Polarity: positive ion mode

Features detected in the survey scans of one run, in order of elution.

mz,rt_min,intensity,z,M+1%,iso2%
465.138,5.33,5.6e1,-,-,-
562.046,5.34,2.0e1,-,-,-
141.961,5.34,4.9e1,-,-,-
102.011,5.35,1.2e1,-,-,-
409.149,5.36,1.3e1,-,-,-
258.882,5.36,6.1e0,-,-,-
195.136,5.37,2.3e1,-,-,-
114.972,5.37,1.3e1,-,-,-
158.005,5.38,3.1e1,-,-,-
351.074,5.38,1.9e1,-,-,-
715.187,5.38,6.8e0,-,-,-
139.994,5.39,8.1e0,-,-,-
520.236,5.40,2.2e1,-,-,-
110.019,5.40,1.8e1,-,-,-
171.995,5.40,1.4e1,-,-,-
835.251,5.41,1.9e1,-,-,-
111.019,5.42,5.5e1,-,-,-
186.956,5.42,3.7e1,-,-,-
159.973,5.42,1.2e1,-,-,-
236.942,5.42,7.1e0,-,-,-
112.018,5.43,2.0e1,-,-,-
100.505,5.43,1.0e1,-,-,-
114.967,5.45,9.1e0,-,-,-
659.193,5.47,3.6e1,-,-,-
158.003,5.47,2.8e1,-,-,-
102.016,5.47,1.5e1,-,-,-
741.198,5.48,1.0e1,-,-,-
176.969,5.48,6.1e0,-,-,-
112.014,5.50,2.2e1,-,-,-
111.982,5.50,2.1e1,-,-,-
143.958,5.51,1.0e1,-,-,-
744.207,5.51,2.4e1,-,-,-
111.520,5.51,7.8e0,-,-,-
691.219,5.53,4.4e1,-,-,-
745.199,5.53,3.9e1,-,-,-
516.160,5.54,3.7e1,-,-,-
671.194,5.54,2.9e1,-,-,-
790.138,5.54,2.3e1,-,-,-
491.117,5.54,1.5e1,-,-,-
236.165,5.54,1.0e1,-,-,-
517.143,5.55,1.4e1,-,-,-
757.191,5.55,9.0e0,-,-,-
154.991,5.56,1.4e1,-,-,-
186.959,5.56,4.1e1,-,-,-
715.191,5.57,4.2e1,-,-,-
128.952,5.59,5.7e1,-,-,-
130.011,5.60,2.0e1,-,-,-
100.509,5.60,1.5e1,-,-,-
112.017,5.61,2.3e1,-,-,-
130.967,5.62,5.7e1,-,-,-
141.960,5.63,4.6e1,-,-,-
235.003,5.63,9.1e0,-,-,-
177.055,5.68,8.1e0,-,-,-
143.963,5.69,6.8e0,-,-,-
141.961,5.70,4.9e1,-,-,-
567.159,5.71,5.1e1,-,-,-
186.956,5.71,4.3e1,-,-,-
742.175,5.71,2.2e1,-,-,-
567.169,5.72,5.1e1,-,-,-
112.016,5.72,2.4e1,-,-,-
159.972,5.72,1.2e1,-,-,-
145.922,5.72,9.8e0,-,-,-
111.984,5.72,2.3e1,-,-,-
258.886,5.72,6.1e0,-,-,-
741.189,5.73,4.2e1,-,-,-
773.227,5.75,1.8e1,-,-,-
184.992,5.75,7.1e0,-,-,-
154.992,5.76,1.7e1,-,-,-
130.007,5.76,1.3e1,-,-,-
102.086,5.76,1.3e1,-,-,-
111.020,5.77,4.6e1,-,-,-
117.935,5.77,1.3e1,-,-,-
102.011,5.78,1.2e1,-,-,-
412.039,5.79,5.0e1,-,-,-
186.960,5.79,3.8e1,1,16,-
143.958,5.79,1.1e1,-,-,-
110.018,5.80,2.0e1,-,-,-
579.134,5.81,5.6e1,-,-,-
130.010,5.82,2.0e1,-,-,-
580.138,5.83,1.9e1,-,-,-
145.927,5.84,1.0e1,-,-,-
111.517,5.85,6.1e0,-,-,-
169.980,5.86,2.0e1,-,-,-
112.021,5.87,1.5e1,-,-,-
115.969,5.87,1.4e1,-,-,-
1547.868,5.88,1.0e1,-,-,-
143.035,5.88,7.1e0,-,-,-
102.015,5.89,1.8e1,-,-,-
154.993,5.89,1.7e1,-,-,-
139.988,5.91,1.3e1,-,-,-
111.973,5.91,1.1e1,-,-,-
114.970,5.91,1.1e1,-,-,-
159.966,5.91,1.0e1,-,-,-
237.957,5.93,3.7e1,-,-,-
1429.254,5.93,1.2e1,-,-,-
112.959,5.93,9.1e0,-,-,-
111.521,5.93,8.6e0,-,-,-
117.938,5.93,8.1e0,-,-,-
102.089,5.94,1.5e1,-,-,-
186.962,5.94,3.3e1,-,-,-
1529.827,5.94,1.1e1,-,-,-
1544.419,5.94,1.0e1,-,-,-
115.965,5.96,2.0e1,-,-,-
186.958,5.98,4.1e1,-,-,-
102.013,5.98,1.3e1,-,-,-
142.965,6.02,1.1e1,-,-,-
149.959,6.02,7.1e0,-,-,-
158.003,6.04,3.3e1,-,-,-
422.221,6.04,7.1e0,-,-,-
111.982,6.05,2.6e1,-,-,-
171.992,6.05,1.7e1,-,-,-
145.939,6.05,1.1e1,-,-,-
102.086,6.05,8.1e0,-,-,-
117.934,6.05,7.2e0,-,-,-
154.991,6.05,1.7e1,-,-,-
159.966,6.05,1.7e1,-,-,-
700.199,6.06,3.6e1,-,-,-
776.203,6.06,1.6e1,-,-,-
100.508,6.07,1.2e1,-,-,-
659.200,6.09,3.4e1,-,-,-
1461.725,6.09,2.1e1,-,-,-
527.149,6.09,9.1e0,-,-,-
110.020,6.10,1.8e1,-,-,-
115.963,6.10,1.6e1,-,-,-
141.960,6.11,5.3e1,-,-,-
143.962,6.12,8.1e0,-,-,-
184.989,6.12,7.5e0,-,-,-
630.136,6.13,8.1e0,-,-,-
145.930,6.14,1.6e1,-,-,-
130.008,6.15,1.8e1,-,-,-
114.974,6.15,1.8e1,-,-,-
186.954,6.16,4.2e1,-,-,-
102.090,6.16,8.7e0,-,-,-
143.040,6.17,7.1e0,-,-,-
182.987,6.22,1.1e1,-,-,-
171.991,6.22,1.3e1,-,-,-
110.019,6.23,1.8e1,-,-,-
557.165,6.24,5.3e1,-,-,-
111.984,6.24,3.1e1,-,-,-
128.953,6.25,5.3e1,-,-,-
145.933,6.25,1.6e1,-,-,-
117.958,6.26,6.8e0,-,-,-
143.039,6.26,6.6e0,-,-,-
115.965,6.27,1.9e1,-,-,-
130.008,6.27,1.8e1,-,-,-
112.015,6.28,2.9e1,-,-,-
689.193,6.30,5.6e1,-,-,-
331.080,6.30,1.9e1,-,-,-
100.509,6.30,1.6e1,-,-,-
159.966,6.30,1.4e1,-,-,-
303.881,6.31,1.1e1,-,-,-
112.958,6.33,1.4e1,-,-,-
143.046,6.33,8.1e0,-,-,-
430.128,6.33,4.0e1,-,-,-
613.152,6.33,2.2e1,-,-,-
145.929,6.34,1.7e1,-,-,-
117.936,6.34,1.1e1,-,-,-
1461.768,6.34,6.1e0,-,-,-
102.013,6.36,1.6e1,-,-,-
111.517,6.38,8.5e0,-,-,-
100.008,6.38,7.1e0,-,-,-
111.987,6.39,2.2e1,-,-,-
258.887,6.39,9.5e0,-,-,-
149.961,6.39,7.1e0,-,-,-
780.248,6.40,6.7e0,-,-,-
824.284,6.41,3.8e1,-,-,-
778.209,6.41,3.5e1,-,-,-
556.165,6.41,3.2e1,-,-,-
810.270,6.41,2.8e1,-,-,-
799.225,6.41,1.4e1,-,-,-
145.935,6.41,1.3e1,-,-,-
177.053,6.42,2.6e1,-,-,-
184.983,6.42,1.0e1,-,-,-
141.960,6.44,5.0e1,-,-,-
128.955,6.44,4.4e1,-,-,-
143.960,6.44,1.1e1,-,-,-
137.983,6.44,8.1e0,-,-,-
126.960,6.44,7.1e0,-,-,-
102.087,6.44,1.2e1,-,-,-
729.183,6.47,1.9e1,-,-,-
158.003,6.48,3.1e1,-,-,-
112.955,6.49,1.0e1,-,-,-
140.989,6.49,6.5e0,-,-,-
149.955,6.49,6.1e0,-,-,-
102.019,6.50,1.3e1,-,-,-
182.981,6.51,1.4e1,-,-,-
117.933,6.53,1.3e1,-,-,-
169.979,6.55,1.3e1,-,-,-
184.986,6.55,8.1e0,-,-,-
111.517,6.57,7.1e0,-,-,-
143.967,6.58,1.3e1,-,-,-
113.014,6.58,6.1e0,-,-,-
102.016,6.60,1.6e1,-,-,-
102.093,6.65,1.7e1,-,-,-
186.958,6.66,4.5e1,-,-,-
141.959,6.67,5.7e1,-,-,-
115.968,6.67,1.3e1,-,-,-
111.515,6.68,8.1e0,-,-,-
141.000,6.69,6.7e0,-,-,-
111.981,6.71,3.2e1,-,-,-
